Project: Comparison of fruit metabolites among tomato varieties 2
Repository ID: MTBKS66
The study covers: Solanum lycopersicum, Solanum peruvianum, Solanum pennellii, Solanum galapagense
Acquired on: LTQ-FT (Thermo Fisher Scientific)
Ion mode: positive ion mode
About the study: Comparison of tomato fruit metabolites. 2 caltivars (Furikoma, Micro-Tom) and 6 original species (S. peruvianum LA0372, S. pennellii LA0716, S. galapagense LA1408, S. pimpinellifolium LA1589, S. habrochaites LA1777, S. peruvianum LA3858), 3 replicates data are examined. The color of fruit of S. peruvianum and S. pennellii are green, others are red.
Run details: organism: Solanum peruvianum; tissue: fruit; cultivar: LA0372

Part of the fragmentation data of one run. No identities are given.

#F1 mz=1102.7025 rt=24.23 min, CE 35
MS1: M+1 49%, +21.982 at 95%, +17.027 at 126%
1084.5576 (int. 45) 1074.2971 (int. 4) 1044.5487 (int. 19) 999.5610 (int. 2) 989.5925 (int. 5) 971.3903 (int. 10) 893.3300 (int. 6) 892.3853 (int. 12) 891.5227 (int. 3) 835.2977 (int. 3) 834.5248 (int. 3) 746.2752 (int. 5) 666.2516 (int. 100) 665.2205 (int. 64) 648.3547 (int. 26) 647.0833 (int. 12) 633.3530 (int. 4) 608.3779 (int. 7) 607.2864 (int. 9) 599.4088 (int. 3) 598.3633 (int. 3) 514.2960 (int. 3) 505.1479 (int. 5) 504.2411 (int. 5) 487.3339 (int. 4) 486.3041 (int. 19) 485.3549 (int. 18) 339.1494 (int. 7)

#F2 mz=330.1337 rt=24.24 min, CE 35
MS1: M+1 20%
177.0960 (int. 100) 145.0322 (int. 5)

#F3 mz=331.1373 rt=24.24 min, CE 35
178.0778 (int. 100) 177.0914 (int. 85) 146.0909 (int. 4) 145.0683 (int. 5)

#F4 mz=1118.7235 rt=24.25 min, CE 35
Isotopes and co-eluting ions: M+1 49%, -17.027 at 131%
1012.5768 (int. 31) 986.4993 (int. 100) 954.4652 (int. 39) 910.2264 (int. 34) 851.2340 (int. 44) 795.6132 (int. 32) 746.1975 (int. 15) 445.4250 (int. 39) 439.7341 (int. 27)

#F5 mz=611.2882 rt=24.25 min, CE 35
594.2840 (int. 7) 593.2894 (int. 32) 579.3248 (int. 46) 553.3429 (int. 5) 523.2433 (int. 6) 450.2176 (int. 100) 449.2014 (int. 62) 448.3224 (int. 19) 438.2291 (int. 12) 437.2390 (int. 9) 436.2145 (int. 4) 435.2331 (int. 4) 405.2466 (int. 5) 399.2693 (int. 95) 398.2422 (int. 56) 397.2715 (int. 33) 370.1891 (int. 10) 369.3169 (int. 8) 368.1807 (int. 4) 367.2051 (int. 15) 366.3332 (int. 8) 365.3399 (int. 7) 337.1081 (int. 3) 237.2554 (int. 8) 236.0975 (int. 6) 196.1632 (int. 9) 195.1125 (int. 15) 174.2165 (int. 3)

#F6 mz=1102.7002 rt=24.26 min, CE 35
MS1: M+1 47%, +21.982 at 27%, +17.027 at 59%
1084.4792 (int. 47) 1074.1328 (int. 6) 1044.3287 (int. 23) 989.4393 (int. 4) 971.3320 (int. 10) 893.3286 (int. 9) 892.4069 (int. 22) 891.1266 (int. 3) 746.4142 (int. 4) 745.4077 (int. 3) 731.2734 (int. 4) 666.2391 (int. 100) 665.2672 (int. 66) 648.3445 (int. 27) 647.2111 (int. 21) 638.3964 (int. 5) 633.3031 (int. 5) 608.3407 (int. 10) 607.4384 (int. 5) 598.2641 (int. 4) 537.1268 (int. 4) 518.4554 (int. 3) 505.2973 (int. 3) 487.3858 (int. 4) 486.3198 (int. 21) 485.2625 (int. 14) 391.3577 (int. 5) 372.8713 (int. 4)

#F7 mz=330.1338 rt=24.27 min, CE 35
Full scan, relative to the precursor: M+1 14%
177.1011 (int. 100) 145.0901 (int. 5)

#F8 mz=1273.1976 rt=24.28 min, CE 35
1254.3171 (int. 6) 1248.4608 (int. 13) 1243.8691 (int. 34) 1229.1956 (int. 5) 1227.3512 (int. 24) 1215.6614 (int. 8) 1215.0551 (int. 11) 1210.8187 (int. 7) 1209.6445 (int. 3) 1208.8967 (int. 10) 1207.7283 (int. 23) 1203.2234 (int. 12) 1192.6781 (int. 3) 1192.0581 (int. 5) 1188.9956 (int. 100) 1178.5291 (int. 4) 1177.6458 (int. 29) 1044.5648 (int. 12) 955.1217 (int. 3) 942.5114 (int. 4) 896.2434 (int. 4) 842.5703 (int. 5) 810.4294 (int. 10) 757.4164 (int. 4) 643.7875 (int. 2) 601.3510 (int. 7) 531.8162 (int. 11) 484.3366 (int. 3)

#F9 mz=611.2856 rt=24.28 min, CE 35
593.2666 (int. 36) 579.2991 (int. 36) 578.2715 (int. 4) 553.4167 (int. 6) 523.3373 (int. 3) 481.3547 (int. 3) 450.2941 (int. 100) 449.2289 (int. 59) 448.2771 (int. 18) 438.1332 (int. 13) 437.2347 (int. 13) 436.2461 (int. 6) 435.3339 (int. 3) 399.2723 (int. 79) 398.2159 (int. 74) 397.2499 (int. 34) 381.1487 (int. 4) 370.2809 (int. 5) 369.2477 (int. 9) 368.2557 (int. 5) 367.1831 (int. 7) 366.2755 (int. 10) 365.1867 (int. 6) 237.1769 (int. 5) 236.1562 (int. 6) 197.1357 (int. 6) 196.0907 (int. 10) 195.0394 (int. 12)

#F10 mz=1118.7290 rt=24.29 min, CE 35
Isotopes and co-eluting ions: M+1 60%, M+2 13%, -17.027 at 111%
1100.1687 (int. 100) 1064.1753 (int. 19) 986.3337 (int. 47) 957.3828 (int. 11) 827.3809 (int. 90) 776.1481 (int. 38) 482.1625 (int. 23) 359.3012 (int. 16)

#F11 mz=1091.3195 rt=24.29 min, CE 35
1073.4131 (int. 100) 1016.4553 (int. 9) 1005.6089 (int. 78) 1003.7268 (int. 41) 959.1979 (int. 15) 945.0660 (int. 59) 929.1439 (int. 23) 869.8749 (int. 26) 831.3832 (int. 48) 819.3591 (int. 9) 775.7256 (int. 23) 749.1207 (int. 21) 659.2534 (int. 49) 538.0967 (int. 10) 354.4646 (int. 59)

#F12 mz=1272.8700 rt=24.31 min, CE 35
1230.5565 (int. 21) 1215.1326 (int. 54) 1192.9060 (int. 10) 1191.9949 (int. 100) 1180.3699 (int. 43) 1179.1115 (int. 39) 1100.3494 (int. 24) 1080.4785 (int. 11) 1064.3049 (int. 85) 1057.2489 (int. 21) 1049.3145 (int. 26) 1037.3971 (int. 33) 1036.3931 (int. 63) 1026.9348 (int. 27) 1019.0060 (int. 25) 1014.3582 (int. 18) 948.1028 (int. 22) 942.4797 (int. 21) 902.7028 (int. 18) 881.3047 (int. 33) 851.6398 (int. 9) 814.1609 (int. 28) 736.3839 (int. 14) 649.3948 (int. 27) 636.2826 (int. 8)

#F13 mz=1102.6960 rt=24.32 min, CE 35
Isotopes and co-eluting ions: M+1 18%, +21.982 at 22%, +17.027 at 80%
1084.6351 (int. 45) 1083.9690 (int. 5) 1074.2988 (int. 5) 1044.4064 (int. 31) 989.5322 (int. 11) 971.2987 (int. 11) 931.5480 (int. 3) 893.3311 (int. 9) 892.3252 (int. 14) 891.4094 (int. 3) 835.4884 (int. 3) 744.9301 (int. 3) 666.3773 (int. 100) 665.1871 (int. 76) 648.3512 (int. 25) 647.3497 (int. 24) 632.2858 (int. 3) 608.2301 (int. 12) 607.2213 (int. 6) 536.3347 (int. 3) 505.1537 (int. 3) 487.1884 (int. 8) 486.2096 (int. 16) 485.2573 (int. 11) 392.2633 (int. 6) 391.2696 (int. 3) 340.2044 (int. 4) 339.2437 (int. 8)

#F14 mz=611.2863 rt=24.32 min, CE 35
594.3320 (int. 5) 593.2786 (int. 39) 579.3701 (int. 50) 578.5449 (int. 3) 553.3115 (int. 5) 509.3508 (int. 4) 450.2924 (int. 100) 449.1974 (int. 70) 448.1890 (int. 19) 438.2639 (int. 13) 437.2332 (int. 9) 436.2025 (int. 5) 399.2244 (int. 92) 398.2625 (int. 68) 397.1965 (int. 40) 395.2711 (int. 3) 370.2992 (int. 10) 369.2955 (int. 10) 368.2545 (int. 6) 367.2509 (int. 13) 366.2289 (int. 12) 365.2232 (int. 6) 237.1752 (int. 4) 236.1239 (int. 5) 224.2382 (int. 3) 197.1733 (int. 6) 196.1473 (int. 9) 195.0622 (int. 14)

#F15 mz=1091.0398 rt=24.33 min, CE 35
1072.7017 (int. 33) 1032.8131 (int. 23) 977.6315 (int. 22) 928.2505 (int. 60) 916.8772 (int. 26) 864.1627 (int. 34) 774.5134 (int. 8) 746.3918 (int. 5) 668.4363 (int. 12) 626.9352 (int. 100)

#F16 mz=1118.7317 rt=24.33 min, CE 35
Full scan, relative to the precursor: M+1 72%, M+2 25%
1100.6567 (int. 83) 1090.8883 (int. 90) 956.1987 (int. 59) 939.7738 (int. 17) 924.7129 (int. 45) 890.1377 (int. 100) 813.8805 (int. 59) 794.0958 (int. 45) 682.4018 (int. 79) 324.2765 (int. 22)

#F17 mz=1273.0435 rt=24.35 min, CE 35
1255.5657 (int. 3) 1253.9596 (int. 11) 1247.9857 (int. 9) 1246.2896 (int. 5) 1215.8633 (int. 4) 1215.1582 (int. 20) 1212.4758 (int. 12) 1210.3650 (int. 3) 1207.5198 (int. 33) 1206.0564 (int. 45) 1188.9408 (int. 100) 1174.7092 (int. 25) 1147.9614 (int. 4) 1110.0222 (int. 12) 1092.5817 (int. 3) 1082.8469 (int. 12) 1070.8080 (int. 7) 1024.7190 (int. 3) 989.5455 (int. 4) 903.8835 (int. 5) 870.3755 (int. 13) 844.6437 (int. 4) 843.8837 (int. 8) 631.8492 (int. 3) 611.3774 (int. 7) 585.0288 (int. 2) 563.6136 (int. 15)

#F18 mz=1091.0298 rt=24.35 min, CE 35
1073.2695 (int. 47) 1072.5679 (int. 15) 1068.2296 (int. 100) 1032.6842 (int. 40) 966.9916 (int. 65) 929.2854 (int. 28) 910.5360 (int. 12) 893.4437 (int. 72) 781.2585 (int. 25) 766.5776 (int. 28) 764.0845 (int. 83) 662.5439 (int. 76) 585.4093 (int. 70) 583.7054 (int. 32) 570.4152 (int. 20) 447.8651 (int. 12) 415.9794 (int. 19)

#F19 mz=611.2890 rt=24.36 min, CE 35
594.3745 (int. 5) 593.3015 (int. 30) 579.3244 (int. 45) 578.5765 (int. 5) 553.3747 (int. 4) 523.2698 (int. 4) 509.3208 (int. 3) 493.2780 (int. 2) 450.3270 (int. 100) 449.2323 (int. 64) 448.2567 (int. 13) 438.2840 (int. 8) 437.1463 (int. 8) 435.9786 (int. 5) 411.2881 (int. 2) 399.2235 (int. 90) 398.2549 (int. 63) 397.1728 (int. 37) 370.3036 (int. 7) 369.1990 (int. 6) 368.2535 (int. 5) 367.2165 (int. 10) 366.1964 (int. 10) 365.2892 (int. 6) 336.1675 (int. 2) 197.1786 (int. 5) 196.1326 (int. 8) 195.0409 (int. 11)

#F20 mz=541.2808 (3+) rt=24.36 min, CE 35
737.4109 (int. 2) 736.5155 (int. 100) 680.0758 (int. 6) 582.7794 (int. 2) 526.0417 (int. 2) 525.3328 (int. 5) 509.6881 (int. 9) 497.7079 (int. 3) 491.2252 (int. 11) 482.1017 (int. 2)

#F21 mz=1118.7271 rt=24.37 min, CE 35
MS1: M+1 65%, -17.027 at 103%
1073.8198 (int. 78) 987.7018 (int. 55) 960.3221 (int. 100) 869.9677 (int. 84) 807.2863 (int. 24) 795.4111 (int. 15) 775.1035 (int. 34)

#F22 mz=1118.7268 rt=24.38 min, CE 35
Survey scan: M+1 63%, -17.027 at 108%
1100.4945 (int. 77) 1075.3312 (int. 100) 1058.6136 (int. 97) 667.5511 (int. 69) 610.2726 (int. 87)

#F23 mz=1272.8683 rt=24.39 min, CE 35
1254.6301 (int. 17) 1244.5574 (int. 7) 1243.6384 (int. 43) 1207.8660 (int. 100) 1202.5503 (int. 6) 1192.1755 (int. 28) 1189.2200 (int. 38) 1185.1804 (int. 17) 1144.8280 (int. 8) 1110.5100 (int. 21) 1082.8035 (int. 10) 943.9229 (int. 16)

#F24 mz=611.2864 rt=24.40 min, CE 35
594.1122 (int. 5) 593.3093 (int. 27) 579.2648 (int. 36) 562.2583 (int. 4) 553.4109 (int. 4) 523.3138 (int. 6) 450.2361 (int. 100) 449.2647 (int. 60) 448.2422 (int. 15) 438.2345 (int. 10) 437.3969 (int. 9) 436.1949 (int. 3) 399.2279 (int. 81) 398.1777 (int. 58) 397.1755 (int. 27) 395.2545 (int. 3) 370.2259 (int. 9) 369.1881 (int. 6) 368.1753 (int. 5) 367.2122 (int. 8) 366.2664 (int. 8) 365.2996 (int. 5) 338.1523 (int. 3) 237.1361 (int. 6) 236.1757 (int. 5) 197.1789 (int. 4) 196.0810 (int. 7) 195.0267 (int. 14)

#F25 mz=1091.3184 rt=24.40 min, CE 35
1075.5253 (int. 100) 1073.9728 (int. 13) 1005.5907 (int. 39) 910.3654 (int. 15) 902.2629 (int. 22) 869.3618 (int. 14) 861.8446 (int. 10) 853.7800 (int. 54) 821.3895 (int. 10) 780.0530 (int. 37) 678.4745 (int. 28) 564.4115 (int. 25) 450.5802 (int. 36) 422.4206 (int. 22)

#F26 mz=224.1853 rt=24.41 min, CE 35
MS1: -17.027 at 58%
215.1699 (int. 5) 210.2022 (int. 8) 209.2267 (int. 25) 208.1829 (int. 47) 207.1221 (int. 100) 206.0358 (int. 21) 198.8930 (int. 4) 197.0145 (int. 10) 196.0546 (int. 12) 194.9210 (int. 4) 188.0519 (int. 3) 183.0361 (int. 14) 180.9853 (int. 2) 167.9111 (int. 2) 166.2154 (int. 19) 165.1634 (int. 2) 161.1362 (int. 10) 160.1881 (int. 4) 159.0013 (int. 3) 153.9650 (int. 6) 153.1011 (int. 10) 151.0610 (int. 2) 147.9007 (int. 5) 112.0598 (int. 5)

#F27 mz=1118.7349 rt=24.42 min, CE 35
1090.6069 (int. 26) 1063.2279 (int. 100) 1042.4578 (int. 74) 1031.9587 (int. 17) 949.3883 (int. 9) 841.0248 (int. 17) 615.4979 (int. 33)

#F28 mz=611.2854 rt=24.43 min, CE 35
594.3618 (int. 3) 593.2893 (int. 25) 579.4531 (int. 41) 578.8516 (int. 10) 553.2753 (int. 6) 523.2625 (int. 7) 450.2767 (int. 100) 449.2940 (int. 75) 448.3228 (int. 16) 438.3198 (int. 14) 437.1667 (int. 9) 436.3140 (int. 4) 399.3228 (int. 78) 398.3204 (int. 68) 397.3639 (int. 47) 370.1432 (int. 7) 369.2371 (int. 10) 368.2305 (int. 8) 367.2811 (int. 13) 366.2872 (int. 9) 365.2836 (int. 9) 237.0880 (int. 7) 236.0847 (int. 5) 225.1721 (int. 4) 197.1128 (int. 4) 196.1348 (int. 14) 195.1381 (int. 10) 175.1478 (int. 4)

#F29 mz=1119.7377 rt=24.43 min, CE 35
1058.5698 (int. 79) 998.1379 (int. 58) 958.3243 (int. 58) 957.1455 (int. 25) 849.4663 (int. 53) 828.2451 (int. 85) 825.5681 (int. 20) 808.4380 (int. 40) 796.4393 (int. 100) 791.2988 (int. 31) 605.4097 (int. 52) 493.3934 (int. 12)

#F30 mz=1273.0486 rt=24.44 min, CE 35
1254.4010 (int. 16) 1248.7437 (int. 7) 1247.6382 (int. 15) 1246.6896 (int. 19) 1246.0750 (int. 7) 1243.2080 (int. 57) 1229.4998 (int. 9) 1227.2065 (int. 33) 1217.7924 (int. 13) 1208.1725 (int. 100) 1206.8887 (int. 31) 1189.1034 (int. 54) 878.1451 (int. 14) 688.5013 (int. 6)
